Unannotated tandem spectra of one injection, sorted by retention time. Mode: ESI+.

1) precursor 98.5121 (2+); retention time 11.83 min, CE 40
57.0450:100 56.0499:14 81.0446:13 56.9651:12 72.0445:11 71.0495:9 109.8638:6 50.2726:6 74.5793:6 70.0652:6 143.6347:6

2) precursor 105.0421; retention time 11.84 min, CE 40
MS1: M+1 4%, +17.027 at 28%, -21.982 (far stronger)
105.0449:100 64.0159:85 60.9580:42 58.0654:21 96.0444:12

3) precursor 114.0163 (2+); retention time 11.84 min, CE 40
71.0291:100 80.0344:51 82.5371:17 59.5213:11 68.5265:7 71.5296:6 74.0600:6 62.0239:6 91.0010:5 100.0058:4 91.5422:4 80.5349:4 99.0060:3 50.5162:3 92.0833:3 91.9995:2 100.0242:2 90.0008:2 121.9661:1 95.0602:1 118.0348:1 94.0451:1

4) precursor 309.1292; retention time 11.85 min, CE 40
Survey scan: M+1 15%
94.7423:100 234.5338:97 99.8698:97 68.9275:94 80.7316:89 51.9883:88 64.5823:77

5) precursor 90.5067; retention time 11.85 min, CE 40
56.9650:100 51.5001:51 62.2053:46 55.9025:46

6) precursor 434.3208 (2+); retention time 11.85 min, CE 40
89.0596:100 101.0958:21 133.0856:21 103.0755:20 159.1376:9 77.0415:8 145.1220:7 101.0596:7 91.0573:7 83.0854:6 93.0365:6 87.0441:6 177.1118:5 85.0652:5 147.1005:5 73.0281:5 372.7881:5 411.2122:4 203.1635:4 123.9074:4 254.2874:4 134.7715:4 87.0802:4 68.8239:4 118.5034:3

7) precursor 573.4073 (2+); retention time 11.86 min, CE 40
89.0596:100 133.0859:27 101.0961:17 87.0443:15 145.1221:14 203.1640:10 103.0751:8 101.0596:5 147.1013:5 159.1377:4 131.1069:4 87.0803:4 191.1282:4 177.1125:4 117.0913:3 90.0633:3 83.0856:3 301.0650:3 1132.7823:3 671.4335:3 85.0643:2 208.0076:2 328.3680:2 215.7998:2

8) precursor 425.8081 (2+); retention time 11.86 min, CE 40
89.0596:100 173.1532:19 101.0962:19 115.1116:18 254.6935:13 133.2932:13 409.3131:13 395.2536:12 87.0804:12 200.0003:11 97.6259:11 153.0674:11 60.5908:11 170.4333:10 68.7266:10

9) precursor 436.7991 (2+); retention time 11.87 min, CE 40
89.0598:100 697.4290:94 595.3683:64 741.4581:62 80.3265:50 420.5107:49 317.8016:49 404.8978:47 101.0962:47 680.8109:46 69.3832:46 554.0374:45 135.0636:45 218.7220:45 111.1696:44 114.4515:44 668.7591:43 209.1886:43 215.4845:41

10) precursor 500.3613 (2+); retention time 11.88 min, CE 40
89.0596:100 92.0828:49 669.7044:18 784.8705:18 73.0285:17 341.1255:16 443.2865:16 352.7823:15 189.1099:14 74.5532:14 257.8192:13 85.0561:13

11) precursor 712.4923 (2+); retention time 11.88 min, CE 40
133.0861:100 1153.2645:57 592.6975:56 559.7565:56 368.2988:49 145.1233:48 803.7751:46 116.6831:41

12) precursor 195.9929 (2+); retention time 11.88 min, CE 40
155.9744:100 72.9374:98 131.9741:76 113.9640:71 102.9482:48 149.9614:42 51.9402:32 68.9430:32 125.9637:25 143.9747:24 172.9777:24 103.9558:23 381.9775:23 159.6108:21 141.9579:20 268.1466:20 71.9402:20 121.7506:19 58.6878:19 57.7914:19 67.9353:18 108.2928:18 88.4012:17

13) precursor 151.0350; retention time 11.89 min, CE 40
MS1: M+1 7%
97.0095:100 88.0042:71 115.9641:19 133.9748:16 106.0143:13 111.0200:10 116.9723:8 87.0040:7 105.0032:5 100.0243:5 128.0191:3 138.9799:3 78.9988:2 91.0543:2 86.9929:2 95.0491:2 109.0762:2 67.9350:2 123.0142:2 118.0344:1 57.9350:1

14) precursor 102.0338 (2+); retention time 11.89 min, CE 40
60.0448:100 56.9651:64 88.0232:26 67.5100:24 76.5151:23 59.0607:18 79.0179:15 61.0398:14 61.0480:6 58.5048:5 97.0282:3 85.5202:3 142.0645:2 137.3821:2 80.0347:2 88.5242:1 113.2244:1 131.1689:1 70.0122:1

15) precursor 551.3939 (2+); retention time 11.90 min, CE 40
89.0596:100 133.0859:26 101.0959:19 87.0440:18 103.0755:13 145.1221:13 177.1118:10 101.0599:6 159.1377:6 147.1018:5 87.0800:5 191.1274:5 203.1635:4 189.1482:4 131.1057:4 623.4262:4 83.0857:4 635.8100:3 117.0911:3 678.0950:3 247.0512:3 129.0902:3 324.5467:3 219.2916:3 96.3007:3 142.4830:3 202.7978:2

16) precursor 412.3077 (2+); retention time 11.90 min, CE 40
89.0595:100 59.0495:97 101.0958:32 103.0756:10 159.1385:9 133.0853:9 147.1018:7 73.0283:7 83.0855:6 104.0331:6 154.8170:6 109.2374:6 87.0437:6 324.1978:6 343.1930:6 119.0485:6 129.1547:6 71.2096:5 59.6327:5

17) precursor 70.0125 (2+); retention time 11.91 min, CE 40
69.0449:100 70.0652:13 70.0482:7 70.0290:6 70.0399:6

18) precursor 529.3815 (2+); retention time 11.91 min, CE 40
89.0596:100 133.0856:22 101.0960:19 87.0442:18 145.1219:16 203.1640:9 103.0755:9 147.1018:8 189.1484:8 177.1120:7 159.1377:7 83.0856:7 90.0633:4 87.0800:3 85.0649:3 191.1274:3 101.0599:3 107.0702:2 129.0912:2 768.7150:2 387.2913:2 376.6300:2 131.1062:2 161.1172:2 117.0906:2 127.8544:2 111.7209:2 239.1490:2 150.8609:2 119.8982:2

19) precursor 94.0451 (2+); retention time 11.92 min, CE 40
71.0291:100 80.0344:60 59.5214:17 71.5298:16 68.5265:13 82.5371:13 72.0280:8 80.5352:8 91.5425:5 81.0332:5 118.0348:4 62.0240:4 100.0243:4 83.0376:3 89.0396:3 96.0444:2 60.0218:2 77.0084:1 68.0496:1 58.9982:1

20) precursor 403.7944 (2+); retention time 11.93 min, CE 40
59.0494:100 89.0597:86 57.0702:26 101.0961:23 300.1234:15 133.0848:13 193.3226:12 70.6364:12 160.4287:11 119.5516:11

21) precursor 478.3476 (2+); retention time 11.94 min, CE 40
89.0596:100 590.9497:18 289.7875:17 169.0727:17 326.3681:16 103.0757:15 87.4983:14 68.8229:14 101.8378:13

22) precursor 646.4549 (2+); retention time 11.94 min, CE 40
133.0853:100 101.0961:89 145.1220:60 92.0827:32 189.1480:31 103.0752:29 117.0911:24 177.1124:23 147.1005:21 159.1383:19 862.8464:18 1035.0824:16 97.4884:13 133.0948:13 191.1271:13

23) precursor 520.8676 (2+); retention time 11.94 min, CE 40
89.0597:100 184.0732:57 101.0961:25 133.0856:23 86.0963:11 87.0441:11 124.9992:11 274.2951:8 145.1219:7 835.0286:7 73.0286:7 103.0753:7 271.3964:6 409.0139:6 303.3571:6 172.6138:5 182.6944:5

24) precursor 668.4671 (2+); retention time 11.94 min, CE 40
133.0857:100 145.1227:30 101.0962:27 103.0755:25 147.1012:22 189.1492:17 129.0909:16 1136.6973:16 426.2973:16 963.0488:16 688.5264:15 358.7872:15 242.8000:15 385.5630:14 153.4419:14 433.1370:14 165.3665:14 478.4100:14 130.1913:13 101.0594:13

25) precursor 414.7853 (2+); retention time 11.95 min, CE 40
59.0494:100 653.3978:33 385.1440:24 541.0109:23 204.1289:21 213.3669:20 142.1595:20 118.7301:19

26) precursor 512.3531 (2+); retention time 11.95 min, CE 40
89.0596:100 133.0860:38 87.0441:13 627.6690:11 305.0808:11 345.4594:10 377.0091:10 103.0757:10 73.0287:10 327.8715:10 314.2933:10 141.6588:10 101.2975:9 82.9450:9 205.3889:9 261.2221:9 104.2192:8

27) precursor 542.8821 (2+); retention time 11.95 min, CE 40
89.0596:100 87.0441:18 133.0860:17 103.0755:11 392.9569:11 972.9045:11 385.9731:10 119.3566:10 916.3970:9 224.0359:9 101.0970:9 101.5023:8

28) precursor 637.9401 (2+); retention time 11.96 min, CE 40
89.0596:100 133.0855:31 145.1220:10 101.0958:9 159.1384:9 701.3851:8 244.4192:8 101.0592:7 289.9410:7 177.1120:7 313.3267:7

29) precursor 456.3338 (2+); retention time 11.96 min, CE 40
89.0596:100 451.6900:23 361.4240:22 402.2660:21 815.9960:21 186.9746:20 214.4399:19 180.4608:19 136.8121:19 63.7106:18 133.0856:18 70.2600:17 161.9133:17 156.1823:17 67.0398:17 71.2410:17

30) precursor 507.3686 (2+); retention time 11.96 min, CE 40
89.0596:100 101.0960:21 133.0858:20 145.1219:19 103.0756:12 159.1383:10 87.0441:10 73.0285:9 87.0804:8 189.1490:8 191.1283:5 131.1063:4 101.0600:4 147.1013:3 203.1639:3 90.0631:3 205.1442:3 177.1117:3 83.0854:3 249.1992:2 419.4409:2 242.7672:2 73.0645:2 91.9513:2 175.1326:2 244.3972:2 77.4333:2 103.8908:2

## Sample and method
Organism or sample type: Canis lupus familiaris
Acquired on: Thermo Q Exactive Orbitrap
Material: serum
This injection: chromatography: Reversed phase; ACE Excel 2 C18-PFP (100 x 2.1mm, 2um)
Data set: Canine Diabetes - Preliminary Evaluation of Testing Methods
